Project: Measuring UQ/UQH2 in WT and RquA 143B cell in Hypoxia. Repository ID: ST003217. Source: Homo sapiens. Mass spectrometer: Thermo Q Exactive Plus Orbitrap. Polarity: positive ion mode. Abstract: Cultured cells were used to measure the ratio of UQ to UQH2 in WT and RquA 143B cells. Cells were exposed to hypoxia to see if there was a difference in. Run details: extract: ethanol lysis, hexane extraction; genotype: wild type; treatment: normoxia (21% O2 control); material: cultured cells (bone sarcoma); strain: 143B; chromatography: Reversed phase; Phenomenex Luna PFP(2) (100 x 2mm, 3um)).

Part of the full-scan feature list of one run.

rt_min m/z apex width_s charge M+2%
0.07 612.607 3.7e5 1 1 -
0.11 704.540 3.6e5 2 - -
0.13 701.410 3.4e5 1 - -
0.14 663.452 9.0e5 2 1 12
0.14 647.457 2.4e5 2 1 -
0.16 612.607 5.0e5 4 1 -
0.36 603.532 3.8e5 1 - -
0.36 630.619 3.2e5 1 1 -
0.36 701.409 8.4e5 1 - -
0.37 664.456 2.3e5 2 - -
0.37 603.532 3.5e5 0 - -
0.37 601.519 2.5e5 0 - -
0.37 790.552 2.0e5 5 - -
0.41 788.038 2.1e5 6 - -
0.41 860.501 4.3e5 4 1 39
0.44 663.452 6.5e5 2 1 11
0.45 700.529 2.1e5 11 - -
0.47 836.618 7.7e5 10 1 -
0.47 734.570 1.6e7 11 1 12
0.47 718.575 4.7e6 10 1 -
0.47 692.559 2.2e6 11 1 11
0.47 810.599 2.1e6 10 1 -
0.47 774.602 2.0e6 10 - -
0.47 813.692 2.0e6 11 1 30
0.47 750.542 1.4e6 10 1 -
0.47 704.518 6.2e5 26 - -
0.47 760.585 5.6e7 11 1 13
0.47 786.599 1.5e7 10 1 14
0.47 720.590 8.9e6 11 1 -
0.47 744.590 3.6e6 10 1 -
0.47 812.613 1.5e6 10 - -
0.47 770.604 1.4e6 10 1 107
0.47 706.541 1.1e6 11 - -
0.47 797.623 9.0e5 10 - -
0.47 795.608 5.8e5 10 - -
0.47 835.608 2.3e5 10 - -
0.47 612.607 9.5e5 2 1 -
0.47 776.578 3.6e5 10 - -
0.47 614.620 3.2e5 1 - -
0.47 610.593 2.6e5 1 1 -
0.47 885.598 2.5e5 3 1 -
0.47 630.619 2.3e5 7 1 -
0.47 730.564 6.7e5 11 - -
0.47 991.673 7.8e5 1 1 18
0.47 977.694 4.3e5 1 1 -
0.47 633.153 4.2e5 1 1 19
0.47 765.238 2.5e5 1 1 -
0.47 975.669 2.4e5 1 - -
0.47 694.150 2.0e5 1 1 46
0.48 608.384 2.2e5 1 1 -
0.49 943.653 5.0e5 3 1 -
0.50 808.583 8.2e5 4 1 -
0.50 798.607 2.6e5 1 - -
0.50 756.551 6.6e5 3 1 -
0.51 782.566 2.4e6 3 1 -
0.51 742.562 5.2e5 18 - -
0.54 877.664 9.5e5 1 1 16
0.54 903.682 2.6e5 1 1 -
0.54 863.689 2.6e5 1 1 -
0.54 851.647 2.5e5 1 1 -
0.54 962.577 2.4e5 4 1 64
0.54 960.570 2.1e5 5 - -
0.62 731.586 3.0e5 2 - -
0.64 837.623 2.7e5 6 - -
0.65 838.640 3.0e5 6 1 -
0.65 731.584 3.2e5 5 - -
0.65 776.574 2.7e5 7 - -
0.66 798.627 2.7e5 3 - -
0.67 792.554 1.7e6 9 1 -
0.68 663.452 3.1e5 3 1 12
0.69 612.608 3.6e5 3 - -
0.70 891.657 4.3e5 2 1 -
0.71 840.522 3.7e5 1 1 48
0.71 776.079 2.6e5 2 2 -
0.71 806.574 2.4e5 7 1 -
0.71 781.563 2.0e5 5 - -
0.71 841.521 2.0e5 1 - -
0.71 740.557 7.7e5 6 - -
0.71 796.077 4.0e5 2 1 -
0.71 754.541 3.7e5 6 1 -
0.71 818.603 3.7e5 6 1 -
0.71 714.542 3.6e5 6 1 -
0.71 832.584 3.5e5 6 1 -
0.72 766.572 6.8e5 6 1 -
0.72 814.537 5.0e5 7 1 -
0.72 835.682 4.2e5 6 - -
0.72 782.567 1.4e7 6 1 -
0.72 808.582 4.4e6 6 1 -
0.72 768.587 3.6e6 6 1 -
0.72 756.552 3.4e6 6 1 -
0.72 742.572 2.0e6 6 1 -
0.72 795.587 6.6e5 2 - -
0.72 783.064 6.5e5 2 - -
0.72 834.593 4.1e5 9 - -
0.72 770.060 2.8e5 2 1 -
0.72 816.573 2.7e5 6 1 -
0.72 790.548 2.7e5 9 1 -
0.72 728.528 2.4e5 6 1 -
0.72 741.561 3.4e5 6 - -
0.73 651.974 4.4e5 3 1 7
0.73 719.963 3.2e5 2 - -
0.73 923.935 2.1e5 2 - -
0.73 837.559 3.1e5 5 - -
0.73 855.947 2.4e5 2 - -
0.73 787.950 2.3e5 2 - -
0.73 851.556 1.8e6 5 1 -
0.73 692.835 8.9e5 3 1 35
0.73 986.528 6.4e5 5 - -
0.73 877.570 5.9e5 5 - -
0.73 878.558 2.8e5 6 - -
0.73 609.932 2.1e5 3 - -
0.74 624.848 1.0e6 3 1 37
0.74 760.821 6.9e5 3 - -
0.74 919.544 6.3e5 5 - -
0.74 828.809 6.2e5 3 - -
0.74 964.785 4.8e5 3 1 40
0.74 814.873 3.0e5 3 1 -
0.74 762.806 2.6e5 2 - -
0.74 945.557 2.3e5 5 - -
0.74 678.903 4.2e5 3 1 -
0.74 830.807 2.3e5 2 - -
0.74 685.437 2.3e5 1 1 -
0.74 610.916 4.7e5 3 1 -
0.74 746.887 3.3e5 3 - -
0.75 634.877 6.7e6 3 1 4
0.75 702.864 5.3e6 3 1 4
0.75 770.851 4.1e6 2 1 -
0.75 850.554 3.7e6 5 - -
0.75 838.838 3.5e6 2 1 5
0.75 906.826 2.9e6 2 1 -
0.75 974.814 2.3e6 2 1 6
0.75 918.541 1.3e6 5 - -
0.75 876.570 1.1e6 5 - -
0.75 896.797 5.8e5 3 1 36
0.75 940.821 4.4e5 2 - -
0.75 944.554 4.0e5 5 - -
0.75 804.844 3.7e5 2 1 -
0.75 987.531 3.7e5 4 - -
0.75 736.858 3.5e5 2 1 -
0.75 904.549 3.4e5 5 - -
0.75 882.868 2.8e5 3 1 -
0.75 950.855 2.7e5 3 - -
0.75 712.818 2.4e5 4 - -
0.75 668.871 2.3e5 2 1 -
0.75 872.831 4.2e5 2 - -
0.75 780.802 2.1e5 3 - -
0.75 644.832 3.1e5 4 1 19
0.75 972.530 2.0e5 5 - -
0.75 836.561 6.6e5 5 - -
0.77 718.838 1.5e6 2 1 12
0.77 786.823 1.1e6 2 1 11
0.77 854.812 9.8e5 2 - -
0.77 922.801 9.4e5 2 - -
0.77 990.788 6.5e5 2 - -
0.77 708.810 2.6e5 3 1 -
0.77 960.513 2.1e5 6 - -
0.77 651.855 2.0e5 3 - -
0.77 776.797 2.3e5 2 - -
0.78 650.851 1.9e6 2 - -
0.78 938.774 4.0e5 2 - -
0.78 640.822 3.3e5 3 - -
0.78 652.853 2.1e5 2 1 -
0.78 734.807 6.4e5 2 1 21
0.78 666.825 8.4e5 2 1 19
0.78 802.799 5.4e5 2 - -
0.78 870.786 5.0e5 2 - -
0.78 954.751 2.0e5 2 - -
0.79 818.773 2.7e5 2 1 -
0.79 886.760 2.3e5 2 - -
0.79 892.531 3.8e5 7 - -
0.79 682.799 3.5e5 2 1 -
0.80 750.786 2.9e5 2 - -
0.80 614.811 4.0e5 2 - -
0.81 866.528 7.9e5 3 1 -
0.81 934.515 2.9e5 3 1 -
0.81 868.529 2.0e5 3 - -
0.82 798.539 6.0e6 3 1 19
0.82 784.570 2.2e6 9 1 -
0.82 824.551 2.2e6 5 1 22
0.82 772.511 1.3e6 3 1 -
0.82 840.513 2.9e5 3 1 -
0.82 882.502 2.5e5 2 1 -
0.82 896.649 1.2e6 2 1 -
0.82 758.557 1.2e6 6 - -
0.82 882.669 4.0e5 2 1 -
0.82 830.504 2.2e5 4 1 -
0.82 870.643 3.0e5 2 1 -
0.83 922.665 3.8e5 2 1 22
0.83 898.657 2.1e5 2 1 -
0.83 759.568 4.9e5 19 - -
0.83 905.519 2.1e5 2 1 33
0.84 796.627 7.4e5 2 1 -
0.84 884.594 3.6e5 2 1 -
0.85 750.541 5.6e5 16 - -
0.85 861.499 2.8e5 5 - -
0.85 840.565 8.2e5 2 1 -
0.86 751.522 5.8e5 1 - -
0.86 773.498 3.4e5 2 - -
0.86 789.469 2.6e5 2 1 -
0.87 796.544 9.0e5 2 1 -
0.88 751.543 3.6e5 2 - -
0.89 752.516 1.9e6 2 1 -
0.89 793.557 9.2e5 16 - -
0.89 775.607 5.1e5 17 - -
0.89 789.609 3.7e5 4 - -
0.89 860.502 3.4e5 25 - -
0.89 731.578 2.9e5 14 - -
0.89 792.554 1.7e6 17 - -
0.89 737.579 2.3e5 17 - -
0.89 818.610 2.2e5 17 - -
0.90 812.615 7.9e5 17 - -
0.90 693.561 5.1e5 17 - -
0.90 761.479 2.8e5 5 - -
0.90 708.488 2.6e6 2 1 11
0.93 647.451 2.0e5 1 1 -
0.93 664.463 4.1e6 2 1 9
0.95 734.570 1.0e7 17 - -
0.95 692.559 1.2e6 17 - -
0.95 760.362 4.0e5 9 1 -
0.95 703.574 2.8e5 17 - -
0.95 774.606 1.1e6 16 - -
0.96 620.437 4.9e6 2 1 9
0.96 760.585 4.0e7 17 1 13
0.96 720.590 6.7e6 17 - -
0.96 735.573 4.6e6 17 1 -
0.96 730.559 5.7e5 17 - -
0.96 800.623 4.7e5 13 1 -
0.96 797.626 4.4e5 13 - -
0.96 811.596 5.1e5 17 - -
0.96 796.621 9.1e5 12 - -
0.96 760.876 2.6e5 16 1 -
0.97 704.519 3.0e5 14 - -
0.97 766.557 2.4e5 9 - -
0.98 612.607 4.2e5 2 1 -
1.00 663.453 8.1e5 2 - -
1.04 760.470 5.7e5 4 - -
1.09 663.452 5.6e5 1 - -
1.12 760.876 2.4e5 65 - -
1.12 801.620 2.1e5 10 - -
1.13 704.523 2.4e5 1 - -
1.14 761.480 3.1e5 15 - -
1.15 731.575 2.6e5 16 - -
1.15 749.613 3.7e5 12 - -
1.18 768.555 3.6e6 50 1 -
1.18 721.594 2.9e6 12 1 -
1.18 760.470 6.1e5 13 - -
1.18 726.545 3.9e5 12 1 20
1.18 760.302 3.3e5 28 1 -
1.18 627.534 2.7e5 12 1 -
1.18 790.535 2.1e5 20 1 -
1.18 746.605 1.3e7 12 1 14
1.18 718.556 3.1e6 12 1 -
1.19 818.610 2.0e5 55 - -
1.21 612.607 4.9e5 8 1 26
1.21 614.486 2.5e5 3 1 -
1.23 663.452 7.4e5 2 1 11
1.27 761.481 2.8e5 6 - -
1.30 630.620 2.0e5 17 - -
1.32 612.608 4.1e5 2 1 -
1.32 760.470 5.1e5 3 - -
1.36 760.470 5.1e5 6 - -
1.41 612.607 3.0e5 1 - -
1.52 790.532 2.2e5 5 1 -
1.54 760.470 5.4e5 5 - -
1.56 761.481 2.7e5 3 - -
1.57 612.607 5.0e5 4 1 26
1.57 761.480 2.6e5 9 - -
1.61 663.452 6.4e5 1 1 15
1.69 663.452 4.3e5 7 1 -
1.71 612.608 7.1e5 1 1 29
1.71 630.622 2.2e5 4 1 -
1.72 790.556 2.0e5 9 - -
1.73 745.563 1.7e6 37 - -
1.74 603.533 3.2e5 66 - -
1.74 761.481 2.5e5 17 - -
1.74 744.560 3.8e6 37 - -
1.74 776.557 1.1e6 37 1 -
1.74 790.533 2.2e5 1 - -
1.76 760.470 5.0e5 3 - -
1.85 760.470 5.2e5 5 - -
1.91 786.600 1.8e7 69 1 -
1.91 794.579 1.1e6 54 - -
1.91 760.470 4.8e5 4 - -
1.98 760.470 4.7e5 1 - -
2.01 760.470 4.5e5 1 1 5
2.03 663.453 6.4e5 2 1 10
2.09 663.571 4.6e5 2 - -
2.09 658.624 2.6e5 3 1 -
2.09 657.552 2.0e5 2 - -
2.12 630.622 2.5e5 4 1 -
2.13 663.452 4.3e5 1 - -
2.13 761.483 2.1e5 7 - -
2.16 786.484 2.1e5 9 1 -
2.18 795.581 5.7e5 54 - -
2.22 663.452 5.6e5 1 - -
2.23 761.485 2.3e5 1 - -
2.26 761.484 2.4e5 2 - -
2.26 772.620 1.8e6 56 - -
2.26 613.613 3.0e5 12 - -
2.30 612.608 6.2e5 12 - -
2.36 760.471 4.0e5 1 1 -
2.37 786.483 2.0e5 10 - -
2.38 760.471 4.1e5 1 - -
2.45 701.410 4.8e5 1 - -
2.45 630.623 2.6e5 1 1 -
2.48 836.618 5.1e5 19 - -
2.50 806.571 6.0e5 19 1 -
2.50 790.612 2.2e5 16 - -
2.52 782.567 2.2e6 19 - -
2.52 808.582 1.5e6 19 1 -
2.53 663.453 5.4e5 2 1 13
2.55 790.630 2.3e5 1 - -
2.59 790.613 2.2e5 5 - -
2.60 675.543 1.2e6 18 1 -
2.61 863.633 3.3e5 6 - -
2.61 790.631 2.3e5 1 - -
2.62 862.629 6.2e5 6 - -
2.68 630.623 2.5e5 13 1 27
2.75 790.631 2.9e5 8 - -
2.78 663.453 4.5e5 1 1 11
2.80 752.559 1.8e6 36 1 -
2.80 701.560 1.6e6 17 - -
2.80 702.551 1.5e6 23 - -
2.80 832.585 5.8e5 36 1 -
2.90 612.609 7.3e5 10 1 23
3.00 706.538 6.1e6 36 - -
3.03 707.542 2.6e6 36 - -
3.05 663.453 7.1e5 1 1 12
3.10 612.609 5.5e5 0 1 -
3.15 689.559 7.3e5 25 1 -
3.24 760.470 2.5e5 2 - -
3.31 630.623 2.4e5 19 - -
3.38 663.453 5.8e5 1 1 11
3.41 708.545 7.1e5 18 1 -
3.43 728.552 4.8e5 42 - -
3.54 777.578 2.8e5 30 - -
3.56 631.623 2.0e5 1 - -
3.57 776.576 6.0e5 31 - -
3.68 630.622 2.6e5 1 1 -
3.76 683.565 2.9e5 6 - -
3.78 700.573 1.8e6 7 1 -
3.78 682.563 6.2e5 7 - -
3.78 725.556 8.3e5 18 1 -
3.80 754.553 6.2e5 41 - -
3.80 811.595 4.2e5 24 - -
3.82 785.582 2.4e5 31 - -
3.82 766.571 3.1e5 46 - -
3.82 808.584 1.8e6 25 1 -
3.82 810.597 1.0e6 24 - -
3.82 742.574 2.2e5 13 1 -
3.83 755.560 2.6e5 24 - -
3.84 780.571 3.3e5 45 - -
3.85 798.621 2.1e5 1 - -
3.86 704.578 9.4e6 25 1 -
3.86 732.554 9.4e6 24 1 -
3.87 760.585 2.1e7 43 - -
3.87 703.575 2.1e7 25 - -
3.87 786.600 1.5e7 25 1 -
3.87 734.568 5.6e6 43 - -
3.87 736.576 6.1e5 25 - -
3.88 688.494 2.0e5 13 - -
3.88 722.595 3.6e5 25 - -
3.89 816.710 2.1e5 4 - -
3.91 663.453 6.3e5 2 1 12
3.94 720.589 3.4e6 25 - -
3.94 749.599 4.3e5 26 - -
3.94 746.605 7.3e6 25 1 -
3.94 762.597 5.2e6 25 - -
3.94 772.621 2.2e6 25 1 -
3.94 814.676 1.9e6 25 - -
3.94 750.566 3.0e5 16 - -
3.94 813.688 3.3e6 24 - -
3.94 718.574 2.0e6 27 1 -
3.96 763.603 1.8e6 26 - -
3.96 748.602 1.3e6 26 - -
3.96 815.693 8.5e5 17 - -
3.96 771.601 7.4e5 26 - -
3.96 838.637 3.5e5 27 - -
3.96 779.576 4.9e5 44 - -
3.96 702.576 4.0e5 1 - -
3.97 794.602 7.1e5 27 - -
3.98 821.625 5.5e5 23 - -
3.98 791.626 3.0e5 20 - -
3.98 836.619 6.4e5 28 - -
3.98 729.559 2.7e5 42 - -
3.99 822.636 6.8e5 25 - -
3.99 837.622 3.5e5 27 - -
3.99 788.613 1.2e7 27 1 12
3.99 744.589 2.9e6 27 1 -
3.99 778.574 9.3e5 26 - -
3.99 862.635 2.7e5 20 - -
3.99 770.598 1.5e6 26 - -
3.99 812.617 1.3e6 27 - -
3.99 764.610 4.6e5 25 - -
3.99 785.601 2.1e5 5 - -
4.00 758.570 5.1e6 21 1 -
4.00 816.682 2.1e5 10 - -
4.00 693.561 2.1e5 45 - -
4.00 815.647 7.9e5 8 - -
4.02 820.619 1.0e6 22 - -
